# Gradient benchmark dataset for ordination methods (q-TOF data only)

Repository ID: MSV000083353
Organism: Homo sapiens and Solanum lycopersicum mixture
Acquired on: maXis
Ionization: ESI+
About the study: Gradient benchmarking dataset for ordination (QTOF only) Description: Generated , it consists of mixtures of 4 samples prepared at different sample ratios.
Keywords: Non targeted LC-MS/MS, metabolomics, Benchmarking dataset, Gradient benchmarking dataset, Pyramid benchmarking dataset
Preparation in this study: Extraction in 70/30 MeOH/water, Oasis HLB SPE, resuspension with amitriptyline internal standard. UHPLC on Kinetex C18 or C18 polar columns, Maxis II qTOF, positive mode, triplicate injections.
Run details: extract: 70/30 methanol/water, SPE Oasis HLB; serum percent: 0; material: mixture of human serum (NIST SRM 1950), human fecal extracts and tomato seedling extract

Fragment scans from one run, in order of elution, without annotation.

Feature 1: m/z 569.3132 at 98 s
MZ|Abundance
177.0589|50
203.9688|32
569.3122|999

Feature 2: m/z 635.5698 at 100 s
MZ|Abundance
120.0793|44
177.0060|47
185.0101|58
185.0462|54
201.0075|61
203.0237|47
219.0219|84
303.0497|461
304.0604|49
324.0242|119
325.0305|114
326.0367|55
331.0997|761
332.0942|45
333.1110|43
341.0045|53
359.0091|62
377.0167|176
378.0225|120
395.0329|160
419.0367|47
487.0795|44
503.0469|82
539.9985|51
622.0290|592
623.0327|85
631.0877|46
633.1416|999

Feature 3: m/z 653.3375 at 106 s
MZ|Abundance
431.1566|48
602.0254|131
622.0242|96
653.3362|999

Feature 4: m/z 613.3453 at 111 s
MZ|Abundance
217.0419|30
303.0486|300
304.0517|25
334.1529|30
613.3392|999

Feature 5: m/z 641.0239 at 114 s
MZ|Abundance
125.9918|50
212.9151|56
248.9778|54
319.1936|75
321.2148|86
331.9572|54
351.1285|48
353.0843|78
455.9799|66
481.9004|49
518.0043|111
519.9964|68
521.9951|63
538.0007|58
539.9983|59
542.0172|68
562.0035|56
582.0135|149
583.0290|111
602.0213|999
603.0308|168
622.0225|67

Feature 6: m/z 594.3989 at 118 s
MZ|Abundance
145.1035|67
147.1173|64
157.0916|49
161.1336|94
255.2080|715
256.2145|208
273.2251|76
336.1640|44
435.2726|342
436.2729|90
547.3688|69
574.3686|48
576.3915|999
577.3980|408
578.4037|56
594.3947|160

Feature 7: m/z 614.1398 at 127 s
MZ|Abundance
98.9740|68
158.9996|80
177.0053|73
185.0102|105
185.0387|85
189.0053|108
189.0758|70
201.0119|188
219.0157|82
229.0373|52
229.1476|54
278.0970|53
287.0531|999
288.0547|107
289.0663|55
308.0318|235
309.0338|168
325.0005|101
331.1007|999
332.1037|59
361.0237|268
362.0225|151
379.0317|150
385.0208|116
403.0392|103
429.0465|53
469.0395|113
487.0551|110

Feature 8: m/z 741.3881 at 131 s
MZ|Abundance
155.0657|28
225.9679|28
446.9624|30
602.0110|33
622.0327|84
741.3866|999

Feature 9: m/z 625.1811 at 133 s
MZ|Abundance
331.9531|25
393.9702|45
413.9774|30
415.9726|25
455.9862|37
475.9936|41
477.9895|69
540.0068|155
541.0099|42
558.0175|55
622.0289|999
623.0313|350

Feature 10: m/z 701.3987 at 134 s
MZ|Abundance
191.0302|35
274.1031|31
520.0096|30
540.0109|36
543.0859|32
644.0155|69
701.3945|999

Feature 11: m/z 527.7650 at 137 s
MZ|Abundance
91.0428|74
112.0749|259
145.0483|79
161.1322|39
178.1236|51
201.1580|40
241.0709|45
250.0962|41
337.2158|43
405.1920|62
413.2808|45
414.2658|40
414.3363|999
415.3409|511
416.3344|58

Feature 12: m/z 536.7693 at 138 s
MZ|Abundance
97.0283|25
112.0753|148
145.0502|45
161.1300|35
255.2094|23
414.3350|187
415.3378|50
457.2068|31
461.7471|30
479.1346|25
527.7635|999
528.2653|538
528.7676|174
529.2672|66

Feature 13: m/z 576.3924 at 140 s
MZ|Abundance
80.9489|42
112.0734|111
125.0990|72
159.1201|44
160.0590|69
161.1274|51
234.9884|63
255.2091|104
262.9429|44
273.2230|79
277.0060|67
355.2208|45
373.1214|47
414.3352|78
415.3443|64
423.0806|45
574.3733|128
576.3923|999

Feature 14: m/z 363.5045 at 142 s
MZ|Abundance
97.0293|127
98.9748|102
105.0721|163
121.0983|134
127.0431|97
129.0702|332
149.1006|68
157.0652|999
158.0690|99
159.0004|192
159.1228|75
161.0099|138
161.1339|152
162.1340|185
173.0199|79
173.1336|130
177.0080|87
182.9955|95
201.0067|286
219.0231|97
237.0283|289
255.2112|215
261.0321|173
273.2212|96
279.0352|77
280.9868|93
337.2050|173
339.2227|129

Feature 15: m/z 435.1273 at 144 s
MZ|Abundance
95.0479|38
147.1221|44
149.0989|75
162.1446|38
165.9605|35
191.0257|39
231.0644|999
232.0685|166
255.2086|95
258.1055|37
273.0378|36
273.0761|400
273.2263|101
414.3362|141
415.3428|146
416.3351|33

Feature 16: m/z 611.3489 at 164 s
MZ|Abundance
142.0830|68
166.0825|59
199.0962|97
213.1588|53
217.1018|60
221.0016|53
303.0544|75
343.1470|57
343.1852|61
345.1816|873
346.1772|151
350.1910|58
401.2289|57
470.2646|999
471.2823|159
486.2617|604
487.2615|295
611.3427|736

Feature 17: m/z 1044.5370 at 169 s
MZ|Abundance
136.1099|36
140.1074|149
145.0469|36
147.0431|45
161.1305|38
163.0616|68
253.1968|46
255.2104|57
271.2020|32
273.2238|62
560.0506|33
603.0753|135
999.7435|30
1026.5107|127
1027.5360|39
1028.5377|42
1030.5305|43
1044.5391|999

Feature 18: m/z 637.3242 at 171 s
MZ|Abundance
95.0849|45
129.1029|29
140.0791|27
143.9854|32
222.0266|27
285.1570|54
329.1519|32
337.2035|41
341.0956|27
343.1655|470
344.1733|999
345.1302|45
345.1744|200
346.1789|50
421.2051|31
433.2627|29
435.2707|47
468.2513|65
469.2587|196
470.2573|64
512.2407|165
576.3876|56
602.0227|90
635.4081|28
637.3205|249

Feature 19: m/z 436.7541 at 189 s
MZ|Abundance
97.0272|26
127.0390|20
145.0491|31
147.1172|22
161.1317|102
255.2104|107
256.2135|25
273.2204|110
398.3426|64
416.3515|999
417.3553|255
418.3587|41

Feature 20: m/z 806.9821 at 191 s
MZ|Abundance
255.2097|99
273.2195|42
307.0669|22
398.3463|21
416.3516|56
417.3508|43
560.3867|32
578.4053|999
579.4066|421
580.4067|99
581.4233|28

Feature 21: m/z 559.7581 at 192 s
MZ|Abundance
149.0940|350
152.9841|160
161.0144|167
161.1316|289
201.0057|269
219.0188|348
237.0278|587
255.2102|518
273.0279|145
279.0370|280
318.1874|162
326.6940|185
345.0475|530
363.0592|786
381.0710|240
389.7061|370
390.2036|171
416.3514|999
417.3549|415
457.2037|448
457.7090|157
470.7334|445
471.2340|215
527.7592|471
528.2596|181
528.7725|562
536.7540|485
537.2524|249

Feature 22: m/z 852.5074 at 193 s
MZ|Abundance
181.0545|22
289.0902|14
308.0779|13
371.1936|15
416.3566|22
578.4068|29
622.0294|18
690.6800|17
852.5117|999

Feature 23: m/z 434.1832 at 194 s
MZ|Abundance
85.0285|85
97.0303|104
115.0372|37
126.1266|95
159.1150|44
160.0009|38
161.1299|153
163.1560|37
255.2126|153
269.0843|37
273.2199|64
277.1156|45
398.3382|70
414.3225|40
416.3513|999
417.3557|154
432.3495|67

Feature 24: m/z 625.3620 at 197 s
MZ|Abundance
344.1720|29
393.9698|40
413.9763|22
415.9725|22
455.9891|27
468.2483|64
475.9921|30
477.9896|55
540.0073|133
541.0078|39
558.0173|46
593.3334|34
622.0287|999
623.0319|313

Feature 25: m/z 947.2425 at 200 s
MZ|Abundance
83.0524|45
129.0534|43
167.0716|71
179.0706|47
207.0642|387
251.0918|65
273.0414|71
291.0855|50
301.0339|356
302.0400|75
303.0894|59
327.0484|69
337.0910|45
353.0291|144
371.0414|60
397.0547|49
467.0639|75
479.0945|120
480.0968|49
485.0714|148
577.1293|40
603.1003|53
621.1263|228
622.1306|71
623.1292|45
639.1356|999
640.1404|342
641.1371|81

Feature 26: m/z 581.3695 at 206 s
MZ|Abundance
109.1006|30
114.0914|76
119.0854|33
121.1020|36
133.1046|60
134.0919|36
145.0992|30
147.1168|49
159.1201|27
161.1300|193
162.1362|98
173.1373|55
174.9619|30
255.2071|274
256.2144|89
331.1956|180
435.2713|26
437.2779|26
456.2868|239
457.2917|110
458.2894|26
560.3931|188
561.3893|97
578.2887|35
578.4044|999
579.3315|51
579.4063|875
581.3683|244

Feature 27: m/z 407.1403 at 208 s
MZ|Abundance
129.1061|64
178.1404|54
244.1143|54
250.0485|69
258.0301|236
259.0346|58
260.0303|119
261.0392|53
286.0258|999
287.0291|151
288.0221|275
289.0239|53
318.0529|275
321.2137|55
331.9538|64
337.2017|131
339.2162|189
340.2309|113
364.0992|53
407.1360|69

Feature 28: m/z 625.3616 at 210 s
MZ|Abundance
331.9524|23
344.1739|20
393.9698|40
413.9753|22
415.9713|23
455.9869|29
468.2495|45
475.9940|40
477.9881|60
540.0065|151
541.0071|44
558.0162|44
593.3315|26
622.0286|999
623.0323|312

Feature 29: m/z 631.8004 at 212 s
MZ|Abundance
145.0505|65
145.0990|101
147.0450|51
161.1332|139
163.1437|47
175.0381|93
176.0414|50
177.0380|49
177.0583|42
180.0734|48
191.0495|42
207.0654|999
208.0658|64
211.1235|43
215.1292|44
221.0811|45
255.2120|103
416.3509|373
417.3571|121
479.1486|91
560.2244|55
560.7384|48
578.4167|72
622.0305|68
622.8016|92
623.2883|64
623.7988|47
631.8036|458

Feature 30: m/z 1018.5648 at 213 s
MZ|Abundance
115.0389|41
133.0466|49
141.0547|40
149.0588|40
185.1698|42
273.2077|38
368.1534|52
398.3447|50
416.3520|66
417.3534|38
596.5229|53
622.0198|40
1018.5579|999
